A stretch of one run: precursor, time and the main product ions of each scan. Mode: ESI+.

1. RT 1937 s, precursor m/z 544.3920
strong (>30%): 401.2249 457.2877
medium (5-30%): 98.1042 151.0045 153.0513 198.0967 227.1996 258.8738 311.1830 338.7437 355.2830 414.7271 432.2346

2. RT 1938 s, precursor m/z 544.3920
strong (>30%): 457.2914 488.4752 526.5674 527.4375
medium (5-30%): 355.3621 431.3679 458.5420 459.4226 483.7240 485.4413 486.4918 487.5209 497.5117 498.5547 499.5263 500.4313 508.3104 509.4446 512.5749 525.6429 535.7266
weak (<5%): 227.2697 313.2814 327.3165 432.3914 455.6581 468.5678 516.4446

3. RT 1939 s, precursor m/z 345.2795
strong (>30%): 201.1189
medium (5-30%): 149.0489 219.1227 243.1521 289.1162 327.3491
weak (<5%): 135.1198 163.2135 173.1208 177.1725 187.0801 191.1736 203.1244 205.2453 217.1707 233.1192 259.2529 271.2439 285.3344 287.3501 290.0621 328.2358

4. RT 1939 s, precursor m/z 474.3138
strong (>30%): 195.1377 325.3097 362.1876 418.2520
medium (5-30%): 306.1251 474.3156
weak (<5%): 95.0856 109.1011 123.0805 123.1168 139.0755 151.1479 361.1569 417.2511

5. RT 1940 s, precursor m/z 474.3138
strong (>30%): 325.3541 418.2813 457.3612
medium (5-30%): 362.2411 417.4375
weak (<5%): 418.9392 455.4443 458.0418

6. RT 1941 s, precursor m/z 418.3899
strong (>30%): 130.9904 362.2103 400.3594
medium (5-30%): 113.0271 131.9116 317.3749 401.2538
weak (<5%): 95.0830 109.0648 111.0955 123.1593 125.1526 127.1717 139.1304 149.0890 191.1340 287.3601 292.2188 296.3245 335.4114 355.2646 358.3371 360.4256 361.3744 383.2748 384.4262 390.3759 402.1943

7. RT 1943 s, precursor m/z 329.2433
strong (>30%): 251.0109 252.9192 273.2347 299.3698 311.3039
medium (5-30%): 136.9829 149.1609 175.0840 177.0616 189.1060 197.2257 203.1807 207.1847 217.2029 231.1061 245.2658 253.9925 255.1849 259.2024 268.3101 269.2951 283.2020 285.2710 287.2466 293.2147 300.3644 301.3117 312.2057

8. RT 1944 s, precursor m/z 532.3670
strong (>30%): 471.3085 489.4448 514.4948 515.3848
medium (5-30%): 251.2278 377.4399 389.3950 420.5068 445.3213 457.4450 458.4659 459.4801 469.5422 472.4772 473.5097 474.4772 476.4037 486.4797 487.4698 496.3450 497.3719 513.5667
weak (<5%): 239.1846 308.3534 416.4854 432.4792 456.3748 500.4204

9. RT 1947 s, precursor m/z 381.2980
strong (>30%): 363.3582
medium (5-30%): 109.0684 123.0814 137.0044 151.1758 193.2280 251.2167 265.3213 293.2973 307.3612 321.1091 323.3551 325.2979 335.3130 345.4024 349.3633 352.3890 364.3072
weak (<5%): 125.0737 179.1451 223.1938 233.2404 237.1324 279.2504 309.3699 319.2601 353.4322

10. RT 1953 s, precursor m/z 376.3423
strong (>30%): 99.1012 107.0017 109.1013 149.0946 170.1017 171.8526 250.1782 259.7582 302.1862 323.2241 358.3141

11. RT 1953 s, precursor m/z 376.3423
strong (>30%): 358.3455 359.3716
medium (5-30%): 341.2233 348.3988
weak (<5%): 152.1988 169.1506 180.1208 190.1313 213.0864 221.2585 222.2716 229.0168 250.2739 261.2708 276.3411 288.9188 290.3367 298.2182 299.2405 313.1792 316.2247 318.2905 320.2785 330.3875 331.3719 334.2694 335.0560 360.2885

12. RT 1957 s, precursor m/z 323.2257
strong (>30%): 305.3251
medium (5-30%): 111.1327 123.1411 125.1317 221.1753 239.2739 253.2622 265.3338 277.3329 281.3306 287.2917 304.3410
weak (<5%): 127.1165 163.1915 165.1966 168.2102 169.1902 179.1762 203.1991 207.1535 211.2084 225.2739 247.2930 263.2547 267.3288 291.3558 295.2721 306.2739

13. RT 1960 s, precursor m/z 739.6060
strong (>30%): 455.3369 703.6536 721.5330 722.4390
medium (5-30%): 457.3288 459.3687 461.1958 473.3306 525.4039 549.4518 598.1364 604.2789 607.7491 609.3833 615.5911 641.6637 647.5322 663.6085 665.5736 676.9608 679.5552 680.5730 681.6113 695.5157 707.6243
weak (<5%): 353.2925 552.4205 705.5402

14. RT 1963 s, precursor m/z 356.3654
strong (>30%): 338.4047
medium (5-30%): 295.3202 310.3831 339.3245
weak (<5%): 267.2789 268.1200 296.3470 312.3473 314.3892

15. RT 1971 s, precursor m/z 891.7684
strong (>30%): 533.2473 607.5585 873.6315
medium (5-30%): 359.1870 606.3804 608.4296 706.7883 749.5363 803.9419 804.7261 805.5895 817.5728 831.6494 832.6307 833.7355 856.6829 857.8030 874.6753 875.6392 880.2925
weak (<5%): 286.9913 311.2578 534.1472 705.9752 802.4839 848.5984 851.4072 855.6921

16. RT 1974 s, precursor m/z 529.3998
strong (>30%): 511.4843
medium (5-30%): 469.3609 471.4348 473.4034 485.5502 493.3674 512.6664
weak (<5%): 277.1848 291.2682 325.3498 341.3015 353.4047 381.4433 397.2389 409.3769 411.4247 417.4029 427.1939 445.3947 455.3950 457.5331 481.1765 483.7156 494.5240 497.4882 499.3690 500.3398 521.2648

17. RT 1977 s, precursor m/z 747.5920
strong (>30%): 407.3496
medium (5-30%): 184.0364 406.3666 408.3948 463.3373 481.5078 629.6614 649.6361 729.5925

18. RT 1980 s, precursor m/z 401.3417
strong (>30%): 365.3592 383.3731
medium (5-30%): 175.1039 253.1668 275.2538 341.2896 355.3464
weak (<5%): 163.0885 177.1081 201.1497 203.2238 207.2215 215.2057 217.1555 219.1742 229.2126 231.1772 239.1932 243.1736 247.1957 257.2077 271.2184 285.2516 309.3092 327.2007 345.2161 382.4614 384.3505

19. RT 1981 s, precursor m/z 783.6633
strong (>30%): 146.9814 184.0730
medium (5-30%): 185.0766 207.9977 578.5200 600.5034 724.5004
weak (<5%): 95.0844 111.8646 113.0961 124.9987 144.0627 152.1429 178.9717 180.0471 184.0076 227.1979 329.2095 358.1012 370.6671 525.4432 577.5013 599.5070 623.2936 634.1438 665.1658

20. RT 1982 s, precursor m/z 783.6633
strong (>30%): 724.5742
medium (5-30%): 184.1611 600.7070 686.7065 697.6230 709.5981 723.5554 725.7012 747.5588 765.6793 766.6659 774.5387
weak (<5%): 447.3541 478.4938 499.3366 527.4109 576.3010 605.0278 609.5647 642.6908 671.6471 695.5402 696.5861 707.4917 727.3121 739.6649 745.4952 751.7410

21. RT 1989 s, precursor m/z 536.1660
strong (>30%): 149.0446 281.0507 299.0613 415.0359
medium (5-30%): 167.0552 221.0838 223.0631 239.0942 341.0173 344.9758 359.0280
weak (<5%): 147.0653 225.0423 283.0294 297.0826 326.9650 355.0686 363.3370 503.1070

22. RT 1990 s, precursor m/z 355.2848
strong (>30%): 233.1533 299.1639
medium (5-30%): 149.0596 177.0906 285.0092 312.3263 313.3292 355.2887
weak (<5%): 95.0856 109.1014 295.2993 296.3290 324.3255 336.3262 337.3288

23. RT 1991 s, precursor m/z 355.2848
strong (>30%): 130.9868 233.1348 243.1312 299.1593 337.3072
medium (5-30%): 113.0996 267.0035 295.2756 309.3065 310.3803 312.3544 313.3504 319.3958 336.3553 338.3621
weak (<5%): 149.0824 223.1393 225.0745 229.0767 239.2329 243.8676 257.3019 271.2489 281.1750 283.3252 297.3579 299.9870 326.3386

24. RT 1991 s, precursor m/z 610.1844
strong (>30%): 149.0448 221.0840 239.0945 285.0095 299.0616 355.0696
medium (5-30%): 167.0553 225.0425 266.9987 281.0509 344.9761 363.3372 400.9846 415.0367 418.9951
weak (<5%): 147.0655 268.9782 311.2945 323.2254 324.2283 325.2314 326.9645 339.0383 341.2362 342.2399 359.0286 364.3401 377.3515

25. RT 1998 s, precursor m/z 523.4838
strong (>30%): 505.4587 506.4500 523.4785
medium (5-30%): 463.4939 465.4809 467.4685 487.5797 491.5692 504.4701 507.1251
weak (<5%): 197.2415 239.1711 253.2271 293.3015 295.3282 312.3840 323.3700 349.3838 379.3940 401.3517 405.4389 407.4618 411.1009 419.3269 425.4954 451.4575 477.6584 485.4854

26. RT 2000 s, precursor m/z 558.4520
strong (>30%): 540.4742 541.5183
medium (5-30%): 292.2878 424.8520 427.6658 474.3231 485.3954 495.4432 497.4789 498.4265 499.4101 500.5097 502.4955 515.5150 522.4405 523.4100 526.5580 542.3159 549.8665
weak (<5%): 410.4842 413.4346 414.2627 441.3145 470.4976 473.2706 501.5685 514.8548 546.3220

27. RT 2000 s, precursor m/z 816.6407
strong (>30%): 133.0858 184.0730
medium (5-30%): 97.1011 117.0908 177.1115 185.0768
weak (<5%): 91.9773 99.9243 104.9112 111.1165 113.1358 123.9648 124.9997 131.0700 156.9692 160.0929 171.1368 227.2031 258.9673 418.9129 433.2018 445.1101 473.8109 505.5514 547.1610 743.0821

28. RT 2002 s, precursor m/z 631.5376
strong (>30%): 519.4807
medium (5-30%): 476.4425
weak (<5%): 364.3209 390.3397 477.4850 502.5151 520.5406 575.6155 613.5413

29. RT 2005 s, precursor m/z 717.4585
strong (>30%): 184.0730 191.1427
medium (5-30%): 135.0804 149.0961 270.3162
weak (<5%): 118.9074 133.0862 163.1479 166.8926 188.7736 198.8875 212.0161 247.8455 249.8188 252.9414 253.2807 273.2942 329.2443 493.3580 562.4745 604.4268 605.4922 607.1744 618.5236

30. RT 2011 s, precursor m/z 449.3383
strong (>30%): 431.4687
medium (5-30%): 375.3782 389.3850 391.4074 393.2537 403.3888 413.4401 417.4325 432.4493 433.1530
weak (<5%): 123.1161 151.1405 163.1889 165.2142 207.2435 209.1833 263.2282 265.2514 285.2423 305.3120 309.3460 323.3110 373.3459 377.3976 392.4210 405.4579 421.5024 430.4810

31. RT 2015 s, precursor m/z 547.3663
strong (>30%): 515.5379 529.4970 530.4365
medium (5-30%): 399.4337 417.3612 428.4561 434.5337 435.3806 444.5137 445.3770 459.5557 462.3581 471.4222 473.2837 487.4243 489.5217 491.3394 503.5842 511.6826 514.5432 528.5315 539.0101
weak (<5%): 209.2223 397.0232 415.3568 443.2941 447.5027 453.4618

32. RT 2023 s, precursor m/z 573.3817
strong (>30%): 555.5566
medium (5-30%): 271.3247 288.2889 357.0702 383.3914 403.4435 419.4403 425.3910 429.2848 441.1699 459.5243 471.4683 473.3885 475.4318 491.3823 513.5026 514.5229 515.5328 516.6735 517.4281 528.5726 529.4700 537.5585 541.4941 554.5126 556.5059 558.2339 564.5984

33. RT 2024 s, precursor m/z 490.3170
strong (>30%): 377.1874 378.1903 434.2529
medium (5-30%): 322.1278 433.2487 490.3151
weak (<5%): 107.9660 205.1580 206.1616 233.1526 234.1570 235.1598 251.1631 252.1671 253.1705 321.1242 455.3412

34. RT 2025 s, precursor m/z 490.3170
strong (>30%): 434.2847
medium (5-30%): 378.2395 433.3233 473.4159
weak (<5%): 377.2624 434.9501 471.7206

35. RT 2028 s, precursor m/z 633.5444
strong (>30%): 520.5459 521.5115
medium (5-30%): 349.2616 478.5800 519.8452 615.6437
weak (<5%): 323.3156 364.3501 366.4205 391.4216 441.4304 464.3274 476.5592 489.5792 503.3771 507.0379 522.5435 545.7975 548.4642 559.6118 572.8920 573.6879 575.5601 576.5674 577.4894 588.5179 601.6331 616.7176

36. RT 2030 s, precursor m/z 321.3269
strong (>30%): 321.3285
medium (5-30%): 265.0437 303.2746
weak (<5%): 109.1421 111.1067 123.1362 125.1628 149.0945 163.1983 205.2474 209.2032 219.1492 221.2381 225.2442 266.1867 285.2869

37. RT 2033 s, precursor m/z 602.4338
strong (>30%): 515.4067 546.3817 583.4622 584.5402 585.5558
medium (5-30%): 414.3963 417.3596 448.5103 489.4422 490.4261 495.1498 512.4548 517.4376 521.3590 529.4385 539.5189 541.5290 542.5474 543.3749 544.5673 545.4940 554.9455 566.6252 567.4255 568.2923 593.4384
weak (<5%): 356.2908 413.2796

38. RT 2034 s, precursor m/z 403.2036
strong (>30%): 347.1814
medium (5-30%): 385.3773
weak (<5%): 118.1016 193.0707 291.1063 329.2465 347.7867 384.4214 386.3855

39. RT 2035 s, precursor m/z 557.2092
strong (>30%): 539.3902 540.2429
medium (5-30%): 183.1286 340.0108
weak (<5%): 371.2977 481.4977 496.6594 497.4951 498.5956 499.4417 501.5091 521.0077 521.7467 538.1194 548.3912 549.0077

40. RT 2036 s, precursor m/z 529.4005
strong (>30%): 417.2184 473.2812
medium (5-30%): 211.0514 267.1143 361.1558

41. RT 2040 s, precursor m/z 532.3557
strong (>30%): 475.3510 476.3092 514.5243 515.4423
medium (5-30%): 394.3484 420.3189 447.4552 458.3503 469.3266 471.1455 472.4011 473.4597 474.4254 487.4507 488.4674 496.2950 497.3775 502.5727 504.5967 513.6113
weak (<5%): 246.1951 355.3154 409.2926 419.4034 448.4211 455.3671 481.3932 523.7645

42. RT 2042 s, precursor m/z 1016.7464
strong (>30%): 227.1642
medium (5-30%): 227.7947 255.2855 271.2049 359.2748 999.2642 999.9498
weak (<5%): 315.1763 535.3896 579.4847 623.5414 667.5205 773.8153 931.6433

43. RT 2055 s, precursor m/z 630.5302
strong (>30%): 518.4747
medium (5-30%): 475.4748 476.4641 519.4670
weak (<5%): 363.2831 364.3250 501.5381 558.6530 612.5532 613.5480 615.5742

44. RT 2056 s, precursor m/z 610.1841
strong (>30%): 149.0446 221.0838 239.0943 285.0092 299.0613 355.0693
medium (5-30%): 167.0553 225.0425 266.9986 281.0509 344.9757 400.9840 415.0369 418.9950
weak (<5%): 91.0576 147.0652 223.0636 268.9780 283.0290 311.2928 326.9651 339.0380 341.0190 359.0266 363.3385 373.0810 498.2470

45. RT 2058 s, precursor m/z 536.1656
strong (>30%): 149.0446 281.0507 299.0612 415.0357
medium (5-30%): 104.1069 167.0551 221.0838 223.0631 239.0943 341.0174 344.9756 359.0279 503.1064
weak (<5%): 147.0655 181.0255 184.0731 225.0431 240.0989 283.0302 297.0819 326.9651 355.0692

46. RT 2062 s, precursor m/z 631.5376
strong (>30%): 519.4902 520.4861
medium (5-30%): 476.4830 477.4742
weak (<5%): 364.3065 365.3893 390.3895 391.4128 478.5719 502.5462 503.5710 521.4464 576.5860 614.5356

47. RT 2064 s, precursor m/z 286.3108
strong (>30%): 286.3101
weak (<5%): 90.0550 268.2997

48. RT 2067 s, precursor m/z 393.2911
strong (>30%): 148.9712 149.9516 280.1258 281.1404 335.3473 375.3401
medium (5-30%): 109.1364 113.1263 114.1102 123.0868 151.0510 166.9983 168.0407 168.9818 262.1134 263.1910 279.1750 309.3206 333.3860 337.3830 357.3889 374.3615 376.3403
weak (<5%): 135.9980 137.0900 165.0823 261.1127 361.4180

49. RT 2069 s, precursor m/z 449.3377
strong (>30%): 431.5201
medium (5-30%): 123.1300 389.3915 393.3650 403.4875 432.3145
weak (<5%): 151.1451 205.2361 217.2024 223.2826 257.2729 263.3299 305.2972 307.3197 323.3952 333.2807 359.3816 367.6580 369.6891 375.3899 376.3911 379.2888 392.1971 404.3827 408.4669 417.8051 433.4211 434.4969

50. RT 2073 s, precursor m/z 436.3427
strong (>30%): 391.2668
medium (5-30%): 418.3997
weak (<5%): 296.2745 323.0115 325.0072 376.2451 377.4424 380.3361 400.4346 401.4174 404.4072 419.3484 426.1518

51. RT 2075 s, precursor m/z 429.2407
strong (>30%): 318.9194 341.0508 411.4396
medium (5-30%): 208.9326 298.2928 369.3157 373.3373 412.4219
weak (<5%): 233.2532 247.2580 251.3111 271.2683 275.2967 316.3732 319.8730 327.3370 331.3465 340.2998 341.9714 345.3199 359.1275 371.3014 372.4152 383.2922 387.4235 397.4285 399.2853 401.4384

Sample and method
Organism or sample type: Homo sapiens
MS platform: LTQ Orbitrap Velos
Run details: treatment: mock infection (control); time: 36 h; material: primary lung fibroblasts; method: lipidomics LC-MS/MS, HSST3 column, positive mode
Data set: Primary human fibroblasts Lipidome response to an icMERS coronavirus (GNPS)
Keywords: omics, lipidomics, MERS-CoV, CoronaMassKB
